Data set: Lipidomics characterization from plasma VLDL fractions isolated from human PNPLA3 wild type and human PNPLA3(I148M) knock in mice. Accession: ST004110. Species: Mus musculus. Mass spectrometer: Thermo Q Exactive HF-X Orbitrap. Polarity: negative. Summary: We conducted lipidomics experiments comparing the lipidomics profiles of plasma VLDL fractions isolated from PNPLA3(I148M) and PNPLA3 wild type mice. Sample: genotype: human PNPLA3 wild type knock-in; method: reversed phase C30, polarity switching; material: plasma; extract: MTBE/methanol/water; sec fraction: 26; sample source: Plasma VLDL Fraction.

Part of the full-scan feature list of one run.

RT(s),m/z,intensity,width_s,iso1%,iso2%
819,362.941,8.8e4,14,-,-
820,316.948,1.9e5,40,-,-
820,786.566,1.1e5,13,62,-
820,248.829,1.0e5,76,-,-
820,245.989,7.1e4,35,-,-
821,560.876,3.1e5,5,-,-
821,225.897,2.5e5,5,-,-
821,303.914,1.6e5,9,-,-
821,250.981,1.3e5,30,-,-
821,228.905,1.3e5,8,-,-
821,358.086,7.6e4,17,-,-
823,331.973,1.2e5,40,-,-
823,232.932,7.3e4,10,-,-
824,378.919,1.5e5,23,-,-
824,856.599,7.3e4,11,-,-
825,514.894,1.0e5,15,-,-
825,452.923,9.5e4,37,-,-
826,384.936,3.0e5,37,-,-
826,346.997,7.7e4,9,-,-
826,481.463,6.9e4,13,-,-
827,372.127,9.6e4,35,-,-
827,752.525,8.8e4,6,-,-
827,606.849,2.7e5,130,-,-
827,310.931,1.9e5,42,-,-
827,304.914,1.0e5,38,-,-
827,248.826,9.1e4,8,-,-
827,702.508,8.7e4,14,-,-
827,339.905,8.6e4,5,-,-
827,843.595,8.5e4,8,-,-
828,224.907,1.2e5,11,-,-
828,652.829,1.1e5,62,-,-
828,446.906,1.1e5,33,-,-
828,294.954,9.8e4,35,-,-
829,296.982,2.0e5,39,-,-
829,350.867,1.9e5,8,-,-
829,582.510,1.2e5,5,-,-
829,413.091,9.3e4,22,-,-
830,663.569,2.8e5,17,-,-
830,249.964,1.4e5,11,-,-
832,248.949,2.6e5,26,-,-
832,757.648,2.0e5,14,46,-
832,500.785,1.9e5,5,-,-
832,236.930,1.3e5,25,-,-
832,262.990,8.2e4,37,-,-
832,315.082,7.8e4,16,-,-
833,904.609,2.4e5,8,64,-
833,249.964,1.5e5,14,-,-
833,232.932,9.7e4,12,-,-
833,838.949,9.0e4,34,-,-
833,825.635,8.2e4,18,-,-
834,352.854,2.3e5,4,-,-
834,225.897,1.9e5,4,-,-
834,312.911,1.7e5,11,-,-
834,562.874,1.7e5,9,-,-
834,303.914,1.3e5,10,-,-
834,247.983,7.1e4,11,-,-
835,356.901,3.2e5,12,-,-
835,560.876,2.4e5,5,-,-
835,224.911,1.3e5,15,-,-
835,299.919,1.1e5,49,-,-
835,658.820,8.6e4,11,-,-
835,1082.553,1.1e5,9,-,-
835,238.008,9.3e4,54,-,-
835,285.909,8.6e4,15,-,-
835,864.614,7.8e4,11,-,-
835,314.109,7.6e4,5,-,-
835,503.907,7.2e4,5,-,-
835,400.109,7.1e4,26,-,-
836,664.572,1.4e5,15,-,-
836,948.588,1.3e5,11,-,-
837,788.583,2.5e5,12,-,-
837,1014.568,1.9e5,9,69,-
837,248.730,8.7e4,5,-,-
838,219.648,1.2e5,10,-,-
838,219.899,7.0e4,9,-,-
839,325.184,8.9e4,29,-,-
839,341.108,7.8e4,53,-,-
840,573.891,8.3e4,11,-,-
840,961.604,7.0e4,7,87,-
841,249.007,2.8e5,18,-,-
841,846.549,1.7e5,10,46,-
841,789.587,1.1e5,13,-,-
841,843.591,9.2e4,13,-,-
841,357.078,8.2e4,4,-,-
841,239.903,6.9e4,7,-,-
841,236.106,6.9e4,11,-,-
842,536.929,1.9e5,75,-,-
842,698.515,1.6e5,8,62,-
842,219.654,7.4e4,11,-,-
843,724.530,2.3e5,8,44,-
843,248.937,1.8e5,8,-,-
843,856.601,1.2e5,6,-,-
843,540.924,1.1e5,18,-,-
843,900.570,9.5e4,5,-,-
843,571.893,7.9e4,10,-,-
843,543.027,7.8e4,11,-,-
843,230.041,7.0e4,16,-,-
843,314.109,6.8e4,15,-,-
843,634.881,8.5e4,32,-,-
843,540.835,7.0e4,8,-,-
844,300.132,7.4e4,9,-,-
845,899.569,1.9e5,7,-,-
845,230.097,1.2e5,31,-,-
845,517.922,8.2e4,10,-,-
845,504.877,8.2e4,17,-,-
846,887.590,2.6e5,10,37,-
846,745.562,1.4e5,7,-,-
846,602.854,1.1e5,63,-,-
846,244.107,7.5e4,44,-,-
847,427.156,1.3e5,65,-,-
847,862.536,9.2e4,9,-,-
847,273.120,8.4e4,11,-,-
847,231.110,7.9e4,58,-,-
847,257.125,7.6e4,16,-,-
847,411.162,7.2e4,7,-,-
848,794.550,2.0e5,11,46,48
848,506.873,1.2e5,8,-,-
848,918.558,9.2e4,11,-,-
848,1002.523,8.0e4,8,-,-
848,474.907,8.0e4,13,-,-
848,852.965,7.4e4,11,-,-
848,566.893,7.0e4,9,-,-
848,804.138,6.9e4,6,-,-
848,888.542,6.7e4,10,-,-
849,201.150,2.3e5,11,-,-
849,744.556,2.1e5,13,-,-
849,1008.541,1.9e5,11,59,-
849,201.395,1.5e5,11,-,-
849,508.894,1.5e5,13,-,-
849,201.401,1.1e5,13,-,-
849,572.822,1.0e5,9,-,-
849,555.499,7.7e4,13,-,-
849,469.946,6.9e4,15,-,-
850,249.002,3.1e5,12,-,-
850,934.536,1.5e5,12,-,-
850,584.841,8.6e4,15,-,-
850,548.948,7.5e4,12,-,-
850,804.649,1.7e5,9,-,-
850,224.908,1.4e5,50,-,-
850,530.935,8.6e4,25,-,-
851,842.593,1.0e5,14,-,-
851,1076.529,9.7e4,16,-,-
851,315.082,8.4e4,25,-,-
851,243.103,7.2e4,10,-,-
851,519.920,6.7e4,16,-,-
852,666.511,9.2e4,41,-,-
852,262.990,7.7e4,24,-,-
852,325.184,7.0e4,9,-,-
853,827.630,2.1e5,8,-,-
853,237.076,7.2e4,19,-,-
854,898.581,1.3e5,16,-,-
854,249.119,9.1e4,48,-,-
854,638.813,7.3e4,14,-,-
855,280.940,1.1e5,9,-,-
856,212.911,1.2e5,8,-,-
856,828.632,1.1e5,5,-,-
856,385.134,1.0e5,43,-,-
856,858.528,8.3e4,4,-,-
856,303.914,8.2e4,18,-,-
856,833.603,8.1e4,11,-,-
856,357.228,7.9e4,28,-,-
857,248.949,2.5e5,19,-,-
857,357.064,9.7e4,8,-,-
857,238.008,7.2e4,6,-,-
858,249.964,1.1e5,11,-,-
858,257.939,7.5e4,11,-,-
858,235.919,7.2e4,14,-,-
858,588.835,1.1e5,34,-,-
858,249.214,7.3e4,5,-,-
859,209.154,1.4e5,26,-,-
859,522.910,1.3e5,46,-,-
859,690.956,1.3e5,56,-,-
859,411.385,9.6e4,54,-,-
859,554.939,8.5e4,56,-,-
859,276.104,7.6e4,10,-,-
860,1058.556,1.6e5,12,-,-
860,490.859,1.2e5,29,-,-
860,584.841,1.2e5,13,-,-
860,526.817,7.4e4,5,-,-
860,517.922,6.9e4,10,-,-
861,538.861,2.9e5,29,-,-
861,554.874,2.6e5,30,-,-
861,482.958,2.4e5,31,-,-
861,844.564,2.2e5,10,-,-
861,500.907,2.0e5,37,-,-
861,984.551,1.7e5,8,48,-
861,801.615,1.6e5,10,53,-
861,492.856,1.2e5,26,-,-
861,216.118,1.1e5,36,-,-
861,590.833,9.2e4,34,-,-
861,555.498,9.0e4,34,-,-
861,474.908,7.2e4,24,-,-
861,243.103,7.1e4,17,-,-
861,469.946,6.9e4,9,-,-
861,422.937,6.8e4,10,-,-
862,213.648,3.0e5,11,17,-
862,536.864,2.5e5,32,-,-
862,937.605,2.1e5,11,53,-
862,793.631,1.8e5,34,-,-
862,456.898,1.7e5,11,-,-
